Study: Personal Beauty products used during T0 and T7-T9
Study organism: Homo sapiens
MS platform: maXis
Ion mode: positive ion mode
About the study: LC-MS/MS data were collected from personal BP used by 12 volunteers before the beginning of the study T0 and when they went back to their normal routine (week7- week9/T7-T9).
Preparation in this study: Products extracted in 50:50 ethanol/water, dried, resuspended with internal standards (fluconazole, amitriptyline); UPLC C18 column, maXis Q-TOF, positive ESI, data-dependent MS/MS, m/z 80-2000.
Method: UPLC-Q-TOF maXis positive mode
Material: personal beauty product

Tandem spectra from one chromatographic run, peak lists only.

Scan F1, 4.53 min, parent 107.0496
# mz	relative abundance
107.048	100
83.295	27
93.023	23

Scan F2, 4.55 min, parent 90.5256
# mz	relative abundance
88.023	100
89.023	39
79.517	37
88.478	24
88.174	21
81.257	16
87.851	15

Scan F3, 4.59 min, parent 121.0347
# mz	relative abundance
88.021	100
102.034	84
97.027	78
92.000	74
111.040	74

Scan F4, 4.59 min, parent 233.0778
# mz	relative abundance
233.078	100
205.009	55
190.123	51
217.085	43
168.953	38
162.008	36
229.884	21
184.098	19

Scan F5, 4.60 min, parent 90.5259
# mz	relative abundance
88.022	100
79.018	96
88.525	90
87.505	85
90.525	74

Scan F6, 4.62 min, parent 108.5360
# mz	relative abundance
98.510	100
89.943	29
87.002	27

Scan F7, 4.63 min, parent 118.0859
# mz	relative abundance
118.088	100
117.067	19

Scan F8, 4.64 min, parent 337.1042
# mz	relative abundance
337.107	100
326.002	22
304.322	20
313.210	19
335.259	19
220.030	18
335.074	17
279.087	16
316.114	16
147.119	16
160.997	15
194.987	15
251.076	15
191.059	14

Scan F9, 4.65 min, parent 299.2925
# mz	relative abundance
239.240	100
257.250	75
176.047	70
123.115	47
231.049	45
148.967	39
235.973	34
297.237	34
215.057	29
199.210	25
245.962	19

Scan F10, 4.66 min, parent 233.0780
# mz	relative abundance
233.077	100
170.121	31
155.952	31
208.959	28
210.992	28
175.046	27
197.222	26
211.024	26
167.947	22
190.966	22
150.902	20

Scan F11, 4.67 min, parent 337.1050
# mz	relative abundance
337.102	100
280.160	18
297.206	18
291.001	17
297.093	16
331.217	15
321.132	15
295.147	14
87.080	13
335.187	13
197.016	13
278.977	13
146.955	12
295.198	12

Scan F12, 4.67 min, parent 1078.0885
# mz	relative abundance
157.082	100
154.095	34
157.052	28
925.881	25
511.009	19
158.085	18
427.241	17
150.092	16
392.988	16
724.740	15
1037.005	15
478.769	14
829.986	14
945.565	13

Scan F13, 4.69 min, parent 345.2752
# mz	relative abundance
226.216	100
345.273	68
227.223	18
226.259	14
309.198	10
231.097	9
303.906	8
302.940	8
286.061	8
343.308	8
270.176	7
233.078	7
99.947	7
326.095	5

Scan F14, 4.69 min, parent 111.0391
# mz	relative abundance
99.015	100
99.031	92
96.011	82
106.041	79
100.032	67

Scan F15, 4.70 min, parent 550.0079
# mz	relative abundance
133.085	100
177.112	81
413.033	58
89.063	47
495.092	43
199.127	40
531.497	40
423.212	40
534.001	38
539.001	38
200.798	38
135.092	37
115.957	35
446.768	34

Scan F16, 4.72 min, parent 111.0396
# mz	relative abundance
88.025	100
87.005	95
100.010	88
81.941	80
109.034	78
96.011	74
106.033	64
99.007	47
97.046	26

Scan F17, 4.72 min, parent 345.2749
# mz	relative abundance
345.279	100
226.275	30
226.213	22
227.223	19
330.121	19
118.083	18
325.259	18
165.077	17
324.052	16
252.866	16
209.073	16
311.859	16
289.179	15
112.095	15

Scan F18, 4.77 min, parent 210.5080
# mz	relative abundance
164.921	100
164.952	43
197.058	41
174.046	39
75.104	38
115.969	38
105.034	35
115.007	35
192.055	34
152.006	33
175.091	31
206.029	31
95.992	28
200.911	28

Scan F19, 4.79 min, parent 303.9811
# mz	relative abundance
303.982	100
164.921	16
239.040	16
302.124	13
129.975	12
279.918	12
205.117	10
210.063	9
219.088	5

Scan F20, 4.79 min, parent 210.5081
# mz	relative abundance
164.920	100
190.093	27
193.007	25
126.021	22
97.989	21
128.040	21
165.923	20
163.034	20
164.821	17
174.043	17
192.062	16
144.008	14
193.120	7
177.117	4

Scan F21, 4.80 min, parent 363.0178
# mz	relative abundance
303.980	100
215.025	35
224.857	33
164.921	31
293.901	29
305.989	27
235.235	27
288.116	24
165.003	23
198.069	22
218.044	22
247.089	22
321.283	22
321.980	22

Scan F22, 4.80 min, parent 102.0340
# mz	relative abundance
88.022	100
79.016	52
100.034	50
97.029	47
88.083	13

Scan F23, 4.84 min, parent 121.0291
# mz	relative abundance
95.084	100
111.045	82
121.029	78
104.008	76
88.023	75
101.954	60
97.987	55
97.023	39

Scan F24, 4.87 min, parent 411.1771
# mz	relative abundance
217.085	100
235.094	53
121.032	22
299.039	21
218.087	21
363.111	19
236.096	18
164.926	18
235.134	18
105.050	17
234.924	17
211.047	16
219.023	15
101.069	15

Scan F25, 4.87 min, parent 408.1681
# mz	relative abundance
217.086	100
320.074	50
292.067	45
223.125	41
341.108	41
359.231	41
215.130	40
231.079	39
248.726	38
195.101	33
95.047	31
304.877	31
194.990	30
341.252	30

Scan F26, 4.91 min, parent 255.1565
# mz	relative abundance
255.157	100
235.140	13
208.956	10
171.183	10
80.945	9
212.995	9
195.095	9
218.264	9
95.082	7
213.097	7
149.013	7
230.955	6
194.945	6
215.057	6

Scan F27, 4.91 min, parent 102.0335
# mz	relative abundance
97.028	100
88.023	71
79.018	69

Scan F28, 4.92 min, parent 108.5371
# mz	relative abundance
96.011	100
87.005	80
90.902	45

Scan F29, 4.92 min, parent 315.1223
# mz	relative abundance
149.059	100
196.857	61
268.030	56
230.101	52
255.156	52
248.005	50
256.148	50
272.999	50
275.254	50
150.078	47
257.240	45
257.260	45
230.934	42
231.993	39

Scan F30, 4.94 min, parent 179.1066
# mz	relative abundance
179.108	100
115.979	43
161.098	34
163.093	27
121.021	7

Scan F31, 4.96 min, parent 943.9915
# mz	relative abundance
943.992	100
399.470	37
707.520	36
309.252	31
353.019	29
889.687	29
547.909	28
501.856	27
119.148	27
941.480	26
242.077	25
603.090	25
749.633	25
677.354	24

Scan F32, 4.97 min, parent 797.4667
# mz	relative abundance
423.364	100
133.827	48
387.984	47
133.087	46
191.147	38
409.079	38
217.194	36
688.914	36
177.040	35
318.199	35
203.183	35
717.241	34
149.125	33
441.375	32

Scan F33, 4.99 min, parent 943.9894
# mz	relative abundance
943.992	100
591.870	43
713.269	43
460.921	42
590.208	41
922.017	38
686.037	38
588.982	37
715.809	34
653.300	32
545.970	28
797.617	28
553.114	20
677.188	18

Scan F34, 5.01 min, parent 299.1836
# mz	relative abundance
239.203	100
276.251	98
109.098	95
241.870	95
179.981	87
197.161	87
257.246	87
171.115	80
206.926	79
278.128	75
229.017	70
259.990	59
179.001	57
185.030	57

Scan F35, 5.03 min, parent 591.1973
# mz	relative abundance
307.094	100
308.100	34
307.145	12
243.158	11
343.213	11
268.922	11
101.043	10
151.974	9
395.483	9
365.141	9
377.085	9
482.063	9
291.160	9
375.065	9

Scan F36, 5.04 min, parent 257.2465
# mz	relative abundance
215.034	100
143.112	76
211.972	64
217.217	58
176.985	56
179.805	55
252.904	55
187.147	53
257.243	50
198.036	49
237.215	47
135.111	42
199.066	39
236.936	39

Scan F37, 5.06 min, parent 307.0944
# mz	relative abundance
307.096	100
184.946	53
188.111	50
245.837	45
255.007	45
137.010	45
115.075	40
285.073	36
263.889	35
179.003	35
305.179	35
254.170	34
223.093	30
247.092	28

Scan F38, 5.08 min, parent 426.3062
# mz	relative abundance
171.138	100
409.281	30
426.304	14
172.143	13
113.004	4

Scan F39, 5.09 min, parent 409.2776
# mz	relative abundance
171.138	100
172.141	15
409.278	13
173.145	6
107.071	5
244.972	4

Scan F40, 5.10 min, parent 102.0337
# mz	relative abundance
97.033	100
79.016	93
88.023	92
84.958	85
87.976	85

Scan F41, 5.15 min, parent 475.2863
# mz	relative abundance
475.288	100
265.147	77
240.065	70
264.934	64
253.128	61
184.079	58
323.691	56
246.908	51
196.029	50
361.972	49
454.715	47
410.830	43
370.873	40
436.454	37

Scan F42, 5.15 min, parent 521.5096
# mz	relative abundance
519.310	100
498.493	21
213.962	13
508.428	13
455.937	12
439.887	11
473.222	10
276.992	10
179.003	10
274.858	9
519.360	9
233.072	8
258.956	8
330.887	8

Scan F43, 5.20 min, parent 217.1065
# mz	relative abundance
217.103	100
163.151	39
160.995	36
192.985	30
151.979	29
206.086	28
158.966	26
198.960	26
213.016	25
197.999	24
200.021	22
195.990	21
143.034	12

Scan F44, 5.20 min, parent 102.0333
# mz	relative abundance
79.016	100
88.022	92
97.028	87
78.909	32
100.030	31
93.888	23

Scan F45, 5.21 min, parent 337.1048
# mz	relative abundance
337.105	100
225.155	23
257.241	20
319.868	19
277.217	19
333.950	18
335.183	17
248.077	17
299.073	17
311.231	16
109.126	16
244.906	14
286.105	14
184.006	14

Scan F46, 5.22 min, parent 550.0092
# mz	relative abundance
526.998	100
532.002	85
442.480	65
531.500	64
528.010	62
365.129	59
527.986	58
471.226	57
275.089	56
321.845	56
528.000	56
235.098	55
239.126	55
384.693	54

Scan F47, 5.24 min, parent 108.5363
# mz	relative abundance
98.510	100
87.004	71
95.513	70
97.523	48

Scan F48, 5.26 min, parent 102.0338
# mz	relative abundance
79.016	100
88.025	58
91.025	44
97.029	38
84.959	27
79.073	10

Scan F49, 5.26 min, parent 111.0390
# mz	relative abundance
97.031	100
87.004	72
79.015	71
96.011	68
88.025	56
100.016	51
97.044	26

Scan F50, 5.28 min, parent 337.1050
# mz	relative abundance
337.106	100
239.145	45
310.848	41
318.295	41
257.257	40
200.024	37
265.099	33
261.052	30
335.212	30
312.909	29
331.224	29
313.937	27
194.987	26
277.213	26

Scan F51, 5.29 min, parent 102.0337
# mz	relative abundance
88.022	100
79.016	86
82.022	54
91.027	41
97.029	39
84.961	30

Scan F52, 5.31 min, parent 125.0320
# mz	relative abundance
84.969	100
125.035	83
113.044	81

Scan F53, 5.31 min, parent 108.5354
# mz	relative abundance
98.513	100
96.009	60
87.004	49
100.197	42
88.512	40
87.803	17
77.453	11

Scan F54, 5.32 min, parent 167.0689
# mz	relative abundance
84.960	100
151.014	81
148.061	51
140.078	46
133.034	44
139.039	39
143.999	26

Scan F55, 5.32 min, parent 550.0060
# mz	relative abundance
526.993	100
518.997	55
540.535	50
327.026	47
179.014	44
382.214	44
511.004	44
234.964	44
519.506	43
184.003	42
516.994	42
246.914	41
474.741	41
158.085	40

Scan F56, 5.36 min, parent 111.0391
# mz	relative abundance
99.012	100
88.036	58
99.994	46
87.000	28

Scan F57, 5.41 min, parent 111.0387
# mz	relative abundance
98.511	100
79.519	45
111.038	38
99.532	38
109.036	35
97.031	34
90.523	28
99.565	16
78.496	9

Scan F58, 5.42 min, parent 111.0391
# mz	relative abundance
99.011	100
97.025	79
88.022	78
96.009	70
79.022	61
74.934	58

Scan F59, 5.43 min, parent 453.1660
# mz	relative abundance
348.289	100
349.290	35
285.160	34
395.214	34
309.140	32
433.112	32
349.330	29
321.206	27
299.950	26
287.111	25
313.208	24
342.240	24
413.263	24
425.960	23

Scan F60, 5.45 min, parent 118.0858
# mz	relative abundance
118.086	100
117.022	18
117.143	12
118.191	3

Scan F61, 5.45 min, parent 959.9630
# mz	relative abundance
959.966	100
420.900	56
860.642	55
950.989	54
741.832	47
571.043	43
627.269	42
716.809	38
455.322	37
419.030	36
798.336	36
461.280	35
525.819	35
589.339	35

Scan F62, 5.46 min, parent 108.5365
# mz	relative abundance
98.513	100
90.239	11
98.582	9

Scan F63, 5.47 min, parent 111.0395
# mz	relative abundance
88.021	100
87.004	70
99.014	52
97.029	45
96.005	28
109.034	24
79.017	24
108.019	19
95.984	17
96.093	14
97.103	5

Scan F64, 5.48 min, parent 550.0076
# mz	relative abundance
531.498	100
527.516	77
439.978	63
431.108	60
415.120	59
127.043	57
540.496	56
514.984	54
532.000	54
102.960	52
519.003	52
503.924	50
546.732	50
131.004	47

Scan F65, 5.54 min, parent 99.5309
# mz	relative abundance
99.529	100
81.519	57
88.028	56
98.020	55
97.029	53
92.319	12

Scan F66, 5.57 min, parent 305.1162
# mz	relative abundance
305.112	100
244.965	11
219.082	9
220.066	9
137.115	8
245.077	7
247.054	6

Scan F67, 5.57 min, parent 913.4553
# mz	relative abundance
913.462	100
589.370	57
585.787	43
427.287	42
336.797	37
405.320	35
787.248	33
549.269	31
671.185	31
305.123	30
451.174	29
579.942	29
145.043	27
578.702	27

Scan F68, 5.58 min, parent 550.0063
# mz	relative abundance
305.113	100
526.990	70
527.495	70
540.503	61
547.369	61
519.002	56
116.003	55
115.961	54
201.009	51
229.920	48
511.121	48
258.956	46
449.904	46
218.893	45

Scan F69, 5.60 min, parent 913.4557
# mz	relative abundance
913.462	100
563.798	56
484.270	55
148.051	53
486.899	51
598.287	40
560.169	40
831.620	39
408.135	38
471.330	37
724.982	37
745.291	37
291.032	36
751.399	36

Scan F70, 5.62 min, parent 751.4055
# mz	relative abundance
751.412	100
326.232	43
441.268	41
603.310	37
322.858	35
589.353	35
567.202	34
282.014	34
117.089	33
371.221	33
406.318	30
461.464	30
222.929	28
586.866	28

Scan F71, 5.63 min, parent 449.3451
# mz	relative abundance
269.285	100
97.102	55
98.104	39
337.115	35
109.101	34
169.196	34
132.984	33
212.929	32
125.129	32
377.313	27
287.300	27
214.880	25
407.051	25
307.110	24

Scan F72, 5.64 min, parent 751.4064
# mz	relative abundance
751.401	100
589.355	33
354.960	26
326.117	22
192.944	19
550.238	19
617.060	19
422.962	18
297.926	17
706.379	17
129.054	16
408.320	16
591.344	15
238.926	15

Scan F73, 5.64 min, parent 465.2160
# mz	relative abundance
465.216	100
212.039	55
434.169	55
151.007	52
294.078	49
283.163	45
429.060	45
257.081	44
263.054	43
269.278	43
194.981	43
382.268	42
211.831	39
249.134	35

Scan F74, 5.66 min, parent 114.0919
# mz	relative abundance
114.091	100
99.023	27

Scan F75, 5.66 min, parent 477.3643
# mz	relative abundance
477.366	100
194.993	11
415.254	10
393.710	10
363.805	9
460.354	9
365.035	9
470.544	9
355.950	8
254.811	8
325.019	8
358.222	6
177.006	3
283.003	3

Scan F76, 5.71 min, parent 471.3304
# mz	relative abundance
350.306	100
337.098	30
308.700	28
284.024	25
225.012	23
351.312	18
358.990	16
397.244	15
469.316	15
274.958	15
331.206	14
446.180	14
352.313	12
400.285	11

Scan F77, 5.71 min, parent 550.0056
# mz	relative abundance
526.998	100
531.501	64
376.021	63
489.582	56
490.484	55
246.992	52
235.113	50
537.987	50
337.099	48
287.040	47
90.977	45
349.175	40
532.491	40
492.746	39

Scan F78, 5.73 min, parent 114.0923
# mz	relative abundance
114.090	100
105.059	22

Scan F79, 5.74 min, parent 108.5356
# mz	relative abundance
98.513	100
106.519	49
97.509	40
79.017	37
82.954	37
100.235	23

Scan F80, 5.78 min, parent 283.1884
# mz	relative abundance
283.189	100
135.042	16
113.130	12
169.101	9
225.251	7
248.074	7
251.824	7
164.918	6
187.031	6
242.901	6
227.161	5
198.800	4
237.098	3
184.978	2

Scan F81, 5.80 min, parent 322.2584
# mz	relative abundance
199.170	100
305.233	17
200.172	12
306.236	8

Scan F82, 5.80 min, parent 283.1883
# mz	relative abundance
283.189	100
99.114	29
225.120	26
253.159	25
269.089	24
234.026	21
243.087	19
157.089	19
121.105	18
269.774	18
128.944	18
85.099	18
201.007	17
254.265	16

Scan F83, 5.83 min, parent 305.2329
# mz	relative abundance
199.172	100
212.240	47
217.097	44
151.093	42
136.111	41
177.069	38
200.167	38
201.924	38
109.072	35
91.054	35
213.254	35
155.139	33
192.149	31
241.898	29

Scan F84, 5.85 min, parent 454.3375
# mz	relative abundance
199.169	100
454.338	22
200.172	22
437.312	17
438.317	5
133.084	4

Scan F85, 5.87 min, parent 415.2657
# mz	relative abundance
415.267	100
182.994	14
296.302	13
298.098	13
295.194	13
276.926	12
119.085	12
314.219	11
369.259	11
243.211	11
219.020	10
292.162	10
163.063	9
363.252	8

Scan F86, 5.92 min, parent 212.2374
# mz	relative abundance
212.240	100
159.009	36
159.827	33
125.985	32
176.972	28
175.036	23
149.054	12
170.941	8
149.103	8

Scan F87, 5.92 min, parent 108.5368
# mz	relative abundance
98.513	100
97.525	36
77.998	34
89.510	33

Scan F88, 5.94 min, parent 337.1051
# mz	relative abundance
331.072	100
253.736	55
334.205	54
243.043	50
283.137	50
229.212	41
306.918	34
292.900	28
280.327	17

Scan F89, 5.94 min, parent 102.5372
# mz	relative abundance
88.024	100
79.017	54
97.027	17
100.977	15
101.025	5

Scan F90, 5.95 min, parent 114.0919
# mz	relative abundance
114.091	100
106.023	9

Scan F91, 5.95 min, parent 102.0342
# mz	relative abundance
88.023	100
84.959	48
97.030	41
79.020	38
88.079	14
99.027	12
97.123	9
